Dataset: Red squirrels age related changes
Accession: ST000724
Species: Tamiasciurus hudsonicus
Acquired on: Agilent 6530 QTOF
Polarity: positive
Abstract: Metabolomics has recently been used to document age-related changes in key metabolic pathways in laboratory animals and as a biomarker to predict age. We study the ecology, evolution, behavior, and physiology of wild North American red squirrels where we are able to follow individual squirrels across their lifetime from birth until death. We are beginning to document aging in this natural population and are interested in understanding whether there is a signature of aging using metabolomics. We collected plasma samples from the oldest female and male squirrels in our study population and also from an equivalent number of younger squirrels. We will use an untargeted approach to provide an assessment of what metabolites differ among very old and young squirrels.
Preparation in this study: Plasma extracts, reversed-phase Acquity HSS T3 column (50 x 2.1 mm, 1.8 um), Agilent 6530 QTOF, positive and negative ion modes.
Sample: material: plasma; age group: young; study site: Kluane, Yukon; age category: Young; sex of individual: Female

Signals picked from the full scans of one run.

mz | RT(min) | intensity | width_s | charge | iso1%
469.363 | 23.05 | 1.4e4 | 3 | 1 | 34
619.292 | 23.05 | 4.4e3 | 16 | 1 | 38
672.434 | 23.05 | 3.2e3 | 3 | 2 | 65
485.355 | 23.05 | 3.0e3 | 5 | 1 | 52
591.459 | 23.05 | 3.0e3 | 2 | - | -
651.437 | 23.05 | 2.9e3 | 9 | - | -
409.239 | 23.06 | 1.7e4 | 3 | - | -
309.212 | 23.06 | 7.2e3 | 3 | - | -
368.208 | 23.06 | 6.9e3 | 10 | 1 | 33
628.410 | 23.06 | 5.7e3 | 4 | 2 | 56
468.358 | 23.06 | 4.2e3 | 3 | - | -
606.399 | 23.06 | 6.5e3 | 3 | 2 | 61
584.883 | 23.06 | 5.2e3 | 3 | - | -
581.902 | 23.06 | 4.6e3 | 3 | 2 | 67
617.472 | 23.06 | 3.9e3 | 4 | - | -
603.915 | 23.06 | 3.3e3 | 3 | - | -
347.229 | 23.07 | 1.5e4 | 3 | 1 | 25
518.336 | 23.07 | 1.1e4 | 3 | - | -
562.372 | 23.07 | 8.3e3 | 3 | 2 | 56
540.356 | 23.07 | 8.2e3 | 3 | 2 | 58
353.245 | 23.07 | 7.1e3 | 4 | - | -
358.307 | 23.07 | 5.9e3 | 3 | - | -
174.116 | 23.07 | 5.1e3 | 3 | - | -
537.877 | 23.07 | 4.8e3 | 3 | 2 | 76
559.888 | 23.07 | 4.7e3 | 3 | - | -
390.224 | 23.07 | 4.5e3 | 3 | - | -
497.345 | 23.07 | 4.1e3 | 6 | - | -
309.274 | 23.07 | 3.2e3 | 3 | - | -
269.247 | 23.08 | 1.6e4 | 3 | - | -
518.844 | 23.08 | 5.9e3 | 3 | - | -
174.616 | 23.08 | 4.6e3 | 3 | - | -
496.833 | 23.08 | 4.5e3 | 3 | - | -
515.863 | 23.08 | 4.4e3 | 3 | 2 | 67
116.986 | 23.08 | 4.3e3 | 10 | - | -
643.289 | 23.08 | 3.5e3 | 28 | - | -
363.204 | 23.08 | 3.5e3 | 2 | - | -
810.541 | 23.08 | 3.1e3 | 3 | - | -
143.032 | 23.08 | 2.8e3 | 4 | - | -
99.969 | 23.09 | 1.5e4 | 10 | - | -
140.995 | 23.09 | 1.2e4 | 10 | - | -
337.273 | 23.09 | 1.2e4 | 3 | 1 | 25
474.318 | 23.09 | 6.8e3 | 3 | 2 | 57
351.287 | 23.09 | 5.7e3 | 3 | - | -
142.990 | 23.09 | 5.1e3 | 11 | - | -
693.461 | 23.09 | 4.7e3 | 5 | 1 | 55
493.852 | 23.09 | 3.9e3 | 3 | - | -
143.031 | 23.09 | 3.5e3 | 27 | - | -
925.680 | 23.09 | 3.1e3 | 2 | 1 | 54
471.840 | 23.09 | 2.8e3 | 3 | 2 | 68
101.965 | 23.10 | 6.0e3 | 10 | - | -
430.291 | 23.10 | 4.1e3 | 3 | - | -
837.583 | 23.10 | 4.0e3 | 3 | - | -
133.930 | 23.10 | 3.4e3 | 9 | - | -
838.573 | 23.10 | 3.3e3 | 2 | 1 | 47
421.329 | 23.10 | 3.2e3 | 2 | - | -
145.954 | 23.11 | 1.6e4 | 10 | 1 | 11
452.302 | 23.11 | 5.4e3 | 3 | - | -
182.968 | 23.11 | 5.3e3 | 10 | - | -
439.320 | 23.11 | 4.3e3 | 4 | - | -
749.534 | 23.11 | 3.8e3 | 3 | - | -
793.562 | 23.11 | 3.4e3 | 3 | 1 | 56
126.986 | 23.11 | 3.0e3 | 9 | - | -
379.287 | 23.11 | 4.7e3 | 4 | - | -
494.358 | 23.11 | 4.2e3 | 5 | - | -
167.009 | 23.11 | 3.1e3 | 9 | - | -
381.225 | 23.12 | 6.5e3 | 4 | - | -
661.488 | 23.12 | 4.1e3 | 4 | 1 | 48
382.219 | 23.12 | 3.5e3 | 3 | 1 | 40
362.236 | 23.13 | 1.5e4 | 3 | 2 | 53
311.237 | 23.13 | 1.2e4 | 3 | 1 | 25
141.959 | 23.13 | 1.1e4 | 12 | - | -
803.543 | 23.13 | 8.9e3 | 2 | 1 | 64
335.229 | 23.13 | 6.8e3 | 3 | - | -
617.461 | 23.13 | 5.4e3 | 3 | - | -
396.223 | 23.13 | 4.5e3 | 2 | - | -
74.096 | 23.13 | 4.1e3 | 4 | - | -
378.222 | 23.13 | 3.6e3 | 2 | - | -
604.433 | 23.13 | 3.2e3 | 4 | - | -
588.400 | 23.14 | 5.1e3 | 3 | - | -
573.432 | 23.14 | 4.9e3 | 3 | - | -
529.405 | 23.14 | 4.6e3 | 3 | 1 | 35
376.263 | 23.14 | 4.6e3 | 2 | - | -
350.238 | 23.15 | 1.1e4 | 2 | 2 | 48
814.557 | 23.15 | 4.2e3 | 11 | 1 | 58
416.374 | 23.16 | 1.4e4 | 3 | 1 | 28
409.272 | 23.16 | 7.2e3 | 2 | - | -
498.266 | 23.16 | 6.7e3 | 3 | - | -
71.086 | 23.16 | 5.9e3 | 4 | - | -
397.323 | 23.16 | 5.4e3 | 3 | - | -
147.067 | 23.16 | 4.7e3 | 3 | - | -
455.278 | 23.16 | 4.5e3 | 3 | - | -
356.137 | 23.16 | 3.5e3 | 3 | - | -
259.192 | 23.16 | 1.5e4 | 3 | 1 | 17
249.184 | 23.16 | 9.0e3 | 3 | - | -
181.121 | 23.16 | 8.6e3 | 2 | - | -
129.054 | 23.16 | 6.6e3 | 3 | - | -
388.342 | 23.16 | 5.6e3 | 3 | - | -
57.070 | 23.16 | 4.0e3 | 5 | - | -
195.138 | 23.16 | 3.8e3 | 3 | - | -
357.221 | 23.16 | 3.5e3 | 3 | - | -
